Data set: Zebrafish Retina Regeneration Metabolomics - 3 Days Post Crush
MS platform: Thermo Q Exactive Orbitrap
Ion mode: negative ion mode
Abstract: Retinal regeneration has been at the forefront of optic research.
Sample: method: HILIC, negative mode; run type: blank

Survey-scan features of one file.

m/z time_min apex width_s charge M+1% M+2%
270.889 7.13 1.3e5 200 - - -
346.879 7.13 1.3e5 140 - - -
442.868 7.13 6.2e4 109 - - -
473.284 7.13 3.4e4 43 - - -
373.898 7.15 4.4e4 208 - - -
367.887 7.15 3.2e4 8 - - -
410.828 7.15 3.1e4 6 - - -
424.857 7.15 2.7e4 9 - - -
268.902 7.16 1.1e5 191 - - -
526.803 7.16 2.6e4 12 - - -
174.962 7.18 1.3e5 214 - - -
294.896 7.18 6.5e4 113 - - -
336.952 7.18 6.2e4 198 - - -
172.961 7.18 5.0e4 15 - - -
132.056 7.18 4.1e4 110 - - -
306.077 7.18 3.4e4 6 - - -
157.061 7.18 2.4e4 5 - - -
293.946 7.20 1.9e5 163 - - -
179.997 7.20 3.7e4 14 - - -
193.911 7.20 2.5e4 9 - - -
316.983 7.22 4.7e4 46 - - -
514.837 7.22 3.5e4 27 - - -
527.801 7.22 3.4e4 8 - - -
586.770 7.22 2.8e4 7 - - -
368.818 7.22 2.5e4 8 - - -
213.908 7.22 2.2e4 10 - - -
310.957 7.23 2.4e5 159 - - -
132.953 7.23 6.6e4 5 - - -
192.955 7.23 3.8e4 54 - - -
211.919 7.23 3.4e4 31 - - -
143.034 7.23 2.7e4 9 - - -
348.866 7.25 1.2e5 204 - - -
146.053 7.25 4.1e4 36 - - -
194.910 7.25 3.8e4 10 - - -
374.863 7.25 3.4e4 10 - - -
136.040 7.25 3.4e4 67 - - -
191.092 7.25 3.2e4 8 - - -
263.940 7.25 2.7e4 7 - - -
450.822 7.25 2.5e4 16 - - -
372.899 7.25 2.4e4 7 - - -
371.900 7.27 1.0e5 227 - - -
427.842 7.27 5.8e4 112 - - -
172.953 7.27 5.1e4 12 - - -
293.950 7.27 2.9e4 21 - - -
232.919 7.29 5.0e4 141 - - -
426.789 7.29 5.0e4 124 - - -
310.893 7.29 4.2e4 143 - - -
133.076 7.30 3.1e4 7 - - -
127.049 7.30 2.9e4 26 - - -
254.882 7.30 2.9e4 9 - - -
398.983 7.30 2.8e4 15 - - -
232.920 7.32 5.7e4 8 - - -
417.323 7.32 5.6e4 169 - - -
171.006 7.32 3.7e4 15 - - -
330.893 7.32 3.3e4 44 - - -
221.082 7.32 3.3e4 7 - - -
126.019 7.32 3.0e4 18 - - -
234.983 7.32 2.8e4 32 - - -
99.007 7.34 8.0e4 4 - - -
147.029 7.34 7.3e4 19 - - -
394.906 7.34 5.3e4 43 - - -
240.969 7.34 3.8e4 39 - - -
171.027 7.34 3.7e4 42 - - -
172.106 7.34 3.1e4 32 - - -
336.936 7.34 2.9e4 20 - - -
195.051 7.34 2.9e4 24 - - -
262.990 7.36 1.6e5 128 - - -
452.927 7.36 3.1e4 13 - - -
251.149 7.36 2.8e4 10 - - -
269.213 7.36 2.7e4 18 - - -
308.099 7.37 9.7e4 103 - - -
295.921 7.37 4.4e4 196 - - -
120.019 7.37 3.5e4 70 - - -
105.045 7.39 3.1e4 54 - - -
160.943 7.39 3.0e4 9 - - -
156.894 7.39 2.9e4 21 - - -
324.936 7.39 2.6e4 14 - - -
152.043 7.39 2.4e4 6 - - -
410.828 7.39 2.3e4 6 - - -
426.844 7.41 4.7e4 151 - - -
92.927 7.41 2.4e4 10 - - -
340.968 7.43 3.8e4 88 - - -
294.950 7.43 3.6e4 73 - - -
173.962 7.43 2.8e4 17 - - -
237.978 7.43 2.7e4 8 - - -
99.008 7.44 8.6e4 16 - - -
172.953 7.44 4.9e4 66 - - -
210.939 7.46 5.3e4 74 - - -
468.838 7.46 3.4e4 49 - - -
179.997 7.46 3.3e4 21 - - -
203.056 7.48 1.9e5 177 - - -
294.180 7.48 4.9e4 156 - - -
146.035 7.48 3.5e4 14 - - -
408.871 7.50 3.8e4 47 - - -
143.991 7.50 3.4e4 24 - - -
381.010 7.51 2.6e4 9 - - -
263.940 7.51 2.2e4 12 - - -
88.003 7.53 3.8e4 19 - - -
221.182 7.53 3.3e4 24 - - -
550.770 7.55 4.0e4 114 - - -
